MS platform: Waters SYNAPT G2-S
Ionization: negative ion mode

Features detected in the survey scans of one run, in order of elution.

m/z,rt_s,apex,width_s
513.293,452,3.9e2,40
371.201,452,2.6e2,25
593.356,452,2.2e2,16
381.223,457,1.1e3,16
359.202,457,6.1e2,23
448.255,457,4.0e2,32
483.285,457,3.2e2,36
187.096,457,2.6e2,84
425.248,460,8.9e2,15
221.153,460,8.9e2,20
211.169,460,4.4e2,25
159.892,460,1.6e2,48
279.610,464,1.2e3,33
257.173,464,1.0e3,20
473.266,464,6.5e2,36
465.091,464,3.2e2,16
315.249,469,1.4e3,16
373.217,469,4.0e2,23
199.850,469,2.0e2,59
441.243,472,1.2e3,16
183.011,472,5.8e2,33
600.216,472,4.7e2,28
196.903,472,3.1e2,35
240.908,472,2.9e2,121
461.151,472,2.0e2,20
341.195,472,1.8e2,49
499.243,477,7.2e2,12
227.162,477,3.2e2,16
184.915,480,1.4e2,20
485.267,485,9.4e2,15
271.061,485,6.5e2,44
453.223,485,5.5e2,12
240.072,488,4.7e2,44
489.266,488,2.8e2,31
307.189,492,6.2e2,56
426.822,492,1.4e2,20
269.128,497,7.9e2,16
395.240,497,4.9e2,31
241.177,497,3.6e2,68
297.149,497,3.0e2,53
411.228,500,6.9e2,16
449.244,500,6.2e2,16
311.217,500,5.7e2,20
297.145,500,3.5e2,36
260.913,500,3.5e2,76
187.940,500,3.0e2,81
231.929,500,2.5e2,28
573.321,500,1.8e2,16
150.914,505,5.2e2,84
398.860,505,2.4e2,41
277.141,508,5.2e2,31
321.204,508,3.5e2,49
573.169,513,1.4e3,25
271.225,513,1.3e3,25
251.129,513,7.7e2,20
331.170,513,3.5e2,48
367.210,513,3.0e2,15
473.273,516,7.7e2,40
349.199,516,3.4e2,28
309.170,520,6.6e2,51
146.922,520,3.6e2,48
311.164,525,1.0e3,96
313.234,525,7.9e2,16
297.239,528,1.2e3,12
243.193,528,9.0e2,21
279.159,528,4.3e2,32
250.839,528,2.2e2,28
113.989,533,2.4e2,61
697.354,533,2.0e2,31
344.862,533,1.5e2,25
269.208,536,6.8e2,56
257.209,536,4.4e2,23
312.167,536,3.3e2,64
381.228,536,2.5e2,28
295.223,541,5.5e2,53
283.224,541,4.7e2,56
174.862,541,1.9e2,36
333.130,541,1.6e2,48
264.156,544,1.1e3,12
192.927,544,4.7e2,121
255.193,544,4.3e2,60
398.876,544,3.2e2,48
275.022,544,3.1e2,48
187.939,544,2.3e2,15
411.232,544,2.2e2,16
407.179,548,1.4e3,57
351.210,548,2.8e2,32
543.147,548,2.1e2,20
421.217,548,2.0e2,45
321.203,553,3.3e2,25
285.240,553,1.4e2,33
396.883,556,5.8e2,61
183.010,556,4.0e2,45
328.898,561,6.9e2,40
353.194,561,4.8e2,32
464.868,561,3.1e2,48
181.070,561,3.0e2,93
381.223,561,2.1e2,20
107.050,561,1.8e2,43
102.949,564,6.2e2,76
275.882,564,5.4e2,45
294.827,564,4.9e2,68
177.901,564,4.4e2,45
330.893,564,4.2e2,33
246.036,564,3.6e2,230
730.810,564,2.0e2,28
819.675,564,1.7e2,32
102.956,569,1.5e3,265
394.883,569,1.2e3,48
326.898,569,1.1e3,64
258.912,569,7.9e2,50
782.726,569,6.9e2,53
104.953,569,6.5e2,48
478.838,569,5.3e2,53
834.739,569,5.2e2,48
766.753,569,4.9e2,73
698.772,569,4.8e2,37
526.839,569,3.6e2,40
412.855,569,3.6e2,37
384.855,569,3.6e2,40
239.065,569,2.9e2,32
824.711,569,2.6e2,100
477.188,569,2.5e2,24
430.799,569,2.2e2,20
178.903,569,2.0e2,41
184.876,569,1.9e2,28
846.702,569,1.8e2,32
206.896,573,1.2e3,68
216.851,573,1.1e3,28
190.927,573,9.5e2,57
114.933,573,9.2e2,60
377.265,573,8.9e2,57
118.926,573,6.9e2,40
256.843,573,6.7e2,40
290.855,573,5.8e2,60
199.850,573,5.1e2,48
195.904,573,4.9e2,64
433.179,573,4.8e2,68
176.893,573,4.8e2,32
272.880,573,4.4e2,45
365.227,573,4.3e2,40
181.990,573,4.2e2,105
100.925,573,4.1e2,98
682.792,573,4.1e2,57
840.684,573,3.6e2,32
128.035,573,3.2e2,57
180.898,573,3.2e2,50
798.783,573,3.2e2,101
300.807,573,2.7e2,40
171.945,573,2.2e2,73
146.937,576,6.3e2,48
500.831,576,4.2e2,25
264.853,576,3.6e2,57
184.914,576,3.4e2,101
142.926,576,3.1e2,137
664.815,576,3.1e2,80
558.794,576,2.4e2,37
816.756,576,2.3e2,101
628.774,576,2.2e2,25
552.768,576,2.2e2,37
494.811,581,7.7e2,57
546.825,581,6.5e2,32
798.696,581,5.6e2,101
662.813,581,5.2e2,65
332.839,581,5.0e2,37
142.994,581,4.6e2,45
239.834,581,4.5e2,40
646.753,581,4.5e2,70
780.714,581,3.6e2,37
614.812,581,3.6e2,45
578.855,581,3.4e2,48
165.041,581,3.3e2,77
814.760,581,3.2e2,53
688.739,581,2.5e2,53
307.819,581,2.2e2,68
238.833,584,1.3e3,60
222.839,584,9.3e2,48
442.886,584,6.2e2,85
187.096,584,5.4e2,48
129.975,584,5.3e2,134
656.868,584,5.2e2,65
808.812,584,5.1e2,32
562.796,584,5.0e2,85
698.767,584,4.6e2,53
312.830,584,4.5e2,57
209.077,584,4.1e2,37
730.712,584,4.0e2,80
179.054,584,3.9e2,85
321.203,584,3.8e2,20
134.061,584,3.6e2,105
842.764,584,3.1e2,28
606.857,584,3.1e2,104
764.741,584,2.8e2,52
390.778,584,2.8e2,40
626.770,584,2.8e2,57
322.790,584,2.4e2,52
400.824,584,2.4e2,65
738.739,584,2.4e2,28
750.787,584,2.3e2,40
207.896,584,2.2e2,40
